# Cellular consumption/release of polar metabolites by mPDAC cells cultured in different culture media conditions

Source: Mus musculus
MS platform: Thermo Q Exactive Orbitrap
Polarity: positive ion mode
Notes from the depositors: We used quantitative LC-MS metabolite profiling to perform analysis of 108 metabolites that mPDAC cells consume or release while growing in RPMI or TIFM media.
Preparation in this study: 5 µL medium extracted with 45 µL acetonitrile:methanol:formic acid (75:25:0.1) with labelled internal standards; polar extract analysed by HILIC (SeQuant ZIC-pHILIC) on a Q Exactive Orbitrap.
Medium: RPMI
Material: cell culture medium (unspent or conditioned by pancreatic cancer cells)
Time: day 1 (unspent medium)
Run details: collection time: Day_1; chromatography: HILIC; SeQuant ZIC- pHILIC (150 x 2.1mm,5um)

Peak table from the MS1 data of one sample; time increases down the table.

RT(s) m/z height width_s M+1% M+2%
624 638.323 2.5e5 14 - -
624 349.112 2.4e5 11 - -
624 262.051 1.9e5 9 - -
624 153.108 1.8e5 7 - -
624 257.150 1.5e5 67 - -
624 174.088 1.3e5 38 - -
624 108.151 1.3e5 14 - -
624 158.097 1.2e5 26 - -
624 227.562 1.0e5 33 - -
624 86.097 1.0e5 8 - -
624 85.210 8.7e4 12 - -
624 133.820 8.4e4 15 - -
624 198.113 8.3e4 11 - -
624 81.207 7.6e4 17 - -
626 194.104 4.3e5 11 - -
626 102.055 4.3e5 8 - -
626 371.094 2.6e5 11 - -
626 192.025 2.5e5 12 - -
626 252.109 1.9e5 17 - -
626 400.245 1.9e5 13 - -
626 344.095 1.9e5 7 - -
626 370.276 1.9e5 14 - -
626 88.810 1.8e5 6 - -
626 175.090 1.7e5 9 - -
626 121.088 1.5e5 6 - -
626 366.077 1.4e5 9 - -
626 335.157 1.4e5 34 - -
626 662.497 1.4e5 13 - -
626 75.486 1.3e5 8 - -
626 198.085 1.3e5 11 - -
626 121.901 1.2e5 26 - -
626 137.083 1.2e5 18 - -
626 138.092 1.1e5 12 - -
626 98.802 1.1e5 11 - -
626 213.124 1.1e5 11 - -
626 98.830 1.0e5 7 - -
626 98.790 1.0e5 14 - -
626 129.055 9.9e4 45 - -
626 98.819 9.3e4 12 - -
626 115.958 8.5e4 12 - -
626 130.864 8.5e4 17 - -
626 79.115 8.3e4 20 - -
626 219.023 7.9e4 13 - -
626 123.886 7.8e4 18 - -
626 94.340 6.5e4 11 - -
627 291.119 5.3e5 15 - -
627 151.071 3.9e5 8 - -
627 359.149 2.5e5 7 - -
627 86.060 2.5e5 45 - -
627 74.079 2.5e5 7 - -
627 685.186 1.9e5 13 - -
627 130.046 1.9e5 9 - -
627 523.461 1.8e5 15 - -
627 203.103 1.5e5 23 - -
627 250.889 1.4e5 23 - -
627 159.519 1.4e5 20 - -
627 469.813 1.4e5 14 - -
627 753.786 1.4e5 28 - -
627 125.920 1.3e5 13 - -
627 168.776 1.2e5 20 - -
627 155.107 1.1e5 40 - -
627 287.220 1.1e5 17 - -
627 211.764 1.1e5 14 - -
627 109.809 1.1e5 20 - -
627 85.261 1.0e5 13 - -
627 85.197 1.0e5 6 - -
627 437.017 9.7e4 13 - -
627 113.241 9.6e4 12 - -
627 395.811 9.5e4 5 - -
627 98.812 9.4e4 12 - -
627 273.147 9.4e4 11 - -
627 119.962 8.7e4 12 - -
627 81.562 8.5e4 19 - -
627 96.145 8.2e4 7 - -
627 74.213 8.0e4 11 - -
627 78.099 7.5e4 11 - -
627 74.539 7.0e4 20 - -
628 159.577 3.6e5 17 - -
628 154.084 3.3e5 11 - -
628 293.124 2.8e5 9 - -
628 138.114 2.5e5 6 - -
628 149.058 2.4e5 9 - -
628 137.071 2.3e5 13 - -
628 865.312 2.1e5 25 - -
628 285.120 1.8e5 14 - -
628 118.061 1.5e5 12 - -
628 753.776 1.4e5 11 - -
628 586.865 1.3e5 9 - -
628 301.950 1.3e5 18 - -
628 391.210 1.2e5 13 - -
628 238.068 1.2e5 6 - -
628 167.101 1.2e5 15 - -
628 74.225 1.1e5 17 - -
628 74.231 1.0e5 9 - -
628 85.052 9.8e4 9 - -
628 140.854 9.7e4 9 - -
628 329.141 9.5e4 9 - -
628 146.713 9.2e4 11 - -
629 164.093 6.2e5 39 - -
629 183.120 5.4e5 12 - -
629 270.139 4.6e5 12 - -
629 153.067 3.7e5 11 - -
629 153.062 3.0e5 13 - -
629 148.067 2.5e5 13 - -
629 231.055 1.7e5 19 - -
629 166.094 1.3e5 9 - -
629 310.311 1.3e5 58 - -
629 99.431 1.2e5 13 - -
629 433.242 1.1e5 42 - -
629 90.042 9.4e4 9 - -
629 115.018 9.2e4 11 - -
629 133.074 9.1e4 12 - -
630 182.132 4.0e5 13 - -
630 153.096 2.9e5 13 - -
630 257.081 2.0e5 12 - -
630 180.117 1.3e5 6 - -
630 98.072 1.1e5 44 - -
630 216.328 9.8e4 17 - -
630 87.055 9.1e4 20 - -
630 138.047 8.4e4 18 - -
630 85.218 7.4e4 9 - -
631 296.157 5.9e5 15 - -
631 184.128 3.9e5 14 - -
631 259.141 1.7e5 20 - -
631 324.219 1.5e5 11 - -
633 296.213 4.6e5 14 - -
633 257.163 2.1e5 14 - -
633 90.092 2.1e5 36 - -
633 202.071 1.5e5 13 - -
633 134.081 1.3e5 20 - -
633 334.093 1.0e5 6 - -
633 98.847 5.9e4 9 - -
634 162.613 3.8e5 18 - -
634 242.136 3.2e5 18 - -
634 167.093 2.4e5 11 - -
634 356.075 1.4e5 7 - -
634 320.165 1.3e5 8 - -
635 138.053 2.8e5 10 - -
635 145.098 1.9e5 33 - -
635 213.124 8.7e4 25 - -
635 212.150 7.1e4 14 - -
636 140.063 2.8e5 12 - -
636 147.083 2.4e5 12 - -
636 280.166 1.9e5 239 - -
636 460.053 7.8e4 10 - -
637 91.050 5.3e5 12 - -
637 319.162 3.5e5 14 - -
637 290.137 3.2e5 13 - -
637 438.071 3.1e5 12 - -
637 76.031 3.1e5 10 - -
637 337.042 2.0e5 11 - -
637 160.041 1.8e5 12 - -
637 161.075 1.7e5 13 - -
637 116.035 1.6e5 12 - -
637 88.040 1.6e5 12 - -
637 346.101 1.3e5 13 - -
637 319.073 1.3e5 6 - -
637 229.119 1.1e5 21 - -
637 131.091 7.8e4 31 - -
637 228.124 7.1e4 30 - -
639 179.085 4.8e5 11 - -
639 120.048 4.7e5 12 - -
639 341.055 3.2e5 13 - -
639 160.097 1.5e5 41 - -
639 139.056 1.4e5 11 - -
639 216.036 1.4e5 8 - -
639 280.134 1.2e5 13 - -
639 157.061 9.1e4 14 - -
639 424.002 9.1e4 19 - -
639 156.027 8.0e4 7 - -
639 242.159 7.0e4 12 - -
639 142.098 6.2e4 14 - -
639 74.024 6.1e4 12 - -
639 240.171 4.8e4 13 - -
640 178.009 3.8e5 15 - -
640 138.053 2.9e5 8 - -
640 138.063 1.5e5 8 - -
640 223.049 1.3e5 12 - -
640 459.962 1.2e5 11 - -
640 201.124 7.8e4 10 - -
641 175.072 1.6e5 10 - -
641 553.958 7.9e4 7 - -
642 139.098 2.1e5 47 - -
642 363.038 1.2e5 13 - -
642 318.130 1.0e5 23 - -
642 273.120 9.6e4 16 - -
642 152.102 9.1e4 25 - -
642 189.124 8.7e4 20 - -
642 250.093 8.3e4 24 - -
642 259.191 7.5e4 37 - -
642 359.024 7.3e4 13 - -
642 124.079 6.8e4 8 - -
642 231.098 4.9e4 12 - -
643 372.191 1.3e5 38 - -
643 226.181 1.1e5 67 - -
643 257.169 8.7e4 234 - -
643 865.320 7.8e4 24 - -
643 126.055 6.3e4 19 - -
643 158.118 5.0e4 31 - -
645 191.111 2.2e5 55 - -
